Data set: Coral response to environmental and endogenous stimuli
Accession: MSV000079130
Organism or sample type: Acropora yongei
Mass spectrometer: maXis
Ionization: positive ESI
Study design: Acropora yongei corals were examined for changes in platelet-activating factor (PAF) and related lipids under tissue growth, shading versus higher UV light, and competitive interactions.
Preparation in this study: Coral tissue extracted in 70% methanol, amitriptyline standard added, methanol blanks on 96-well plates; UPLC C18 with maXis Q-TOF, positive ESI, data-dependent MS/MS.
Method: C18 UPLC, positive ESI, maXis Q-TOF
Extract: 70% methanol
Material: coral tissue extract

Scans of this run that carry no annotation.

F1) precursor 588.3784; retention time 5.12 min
104.1048  19
173.0172  19
173.1324  21
184.0726  100
213.1669  21
225.1121  19
258.1056  20
325.1609  28
354.6761  20
405.3027  44
423.7732  20
435.8370  38
467.3221  19
570.3499  24

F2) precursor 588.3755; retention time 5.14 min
104.1111  21
107.9721  23
176.1650  23
184.0743  100
247.0525  25
290.2162  29
293.2105  28
319.1496  23
370.8878  22
405.3015  84
406.3004  21
421.1925  22
477.5092  20
503.2791  28

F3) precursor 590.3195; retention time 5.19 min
104.1049  14
175.1494  14
184.0740  100
227.1321  14
277.1488  14
281.1321  14
289.2104  16
326.3607  15
331.2623  32
347.2606  15
395.9132  15
405.3076  18
406.3300  14
482.7722  15

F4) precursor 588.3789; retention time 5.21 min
123.0413  8
123.0788  8
133.0978  9
167.1440  10
184.0734  100
219.0120  9
276.0236  8
331.2600  13
349.1324  9
408.8433  10
428.8069  10
434.3262  9
485.2625  16
503.2750  13

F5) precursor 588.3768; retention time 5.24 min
104.1095  18
147.0684  24
162.1363  16
178.1567  16
184.0736  100
185.0760  40
331.2606  44
337.9776  17
399.8548  20
405.2949  24
406.2955  28
431.4107  19
503.2791  21
504.2854  16

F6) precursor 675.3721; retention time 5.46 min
133.1014  58
159.1165  25
161.1332  62
163.0613  43
175.1461  27
199.1507  23
241.1952  76
257.1911  26
259.2046  100
260.2056  26
277.2156  23
333.2396  28
349.2274  26
351.2522  62

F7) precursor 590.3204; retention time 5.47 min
147.1199  6
173.0213  8
175.1504  7
179.1427  7
184.0747  10
289.2136  17
331.2607  21
349.2755  20
387.2878  8
405.2992  100
406.3022  14
418.2965  5
468.2563  7
503.2729  6

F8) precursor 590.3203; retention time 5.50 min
173.0268  7
179.1418  7
184.0730  100
185.0739  13
260.0547  9
331.2628  19
332.2645  9
349.2679  23
387.2849  8
405.2982  61
406.3049  19
407.3094  7
418.2958  8
503.2752  14

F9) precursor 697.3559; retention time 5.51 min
120.0814  14
153.0536  15
238.1352  16
279.1208  14
310.1972  14
351.1662  18
385.1811  14
411.1488  15
430.1933  14
473.1750  14
680.1422  15
694.8100  14
695.3204  27
697.3499  100

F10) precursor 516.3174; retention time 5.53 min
95.0860  9
131.0894  8
134.1029  17
137.0971  8
149.1332  8
152.0700  9
176.1516  8
184.0723  100
185.0734  17
199.1513  10
259.2004  13
296.8762  11
366.0776  8
398.0463  9

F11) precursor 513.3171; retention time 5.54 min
105.0696  20
121.0988  21
131.0871  27
145.1002  48
149.0971  21
163.1465  28
184.0731  100
185.0869  19
185.1384  24
206.1045  25
213.1116  21
241.1980  31
259.2050  73
403.3446  20

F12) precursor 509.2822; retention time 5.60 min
104.1065  100
132.1006  17
163.1060  16
193.1549  19
195.1015  18
273.8885  16
276.1658  19
277.1854  19
277.9015  16
297.1920  16
372.8756  17
415.0800  17
451.2481  17
509.2766  43
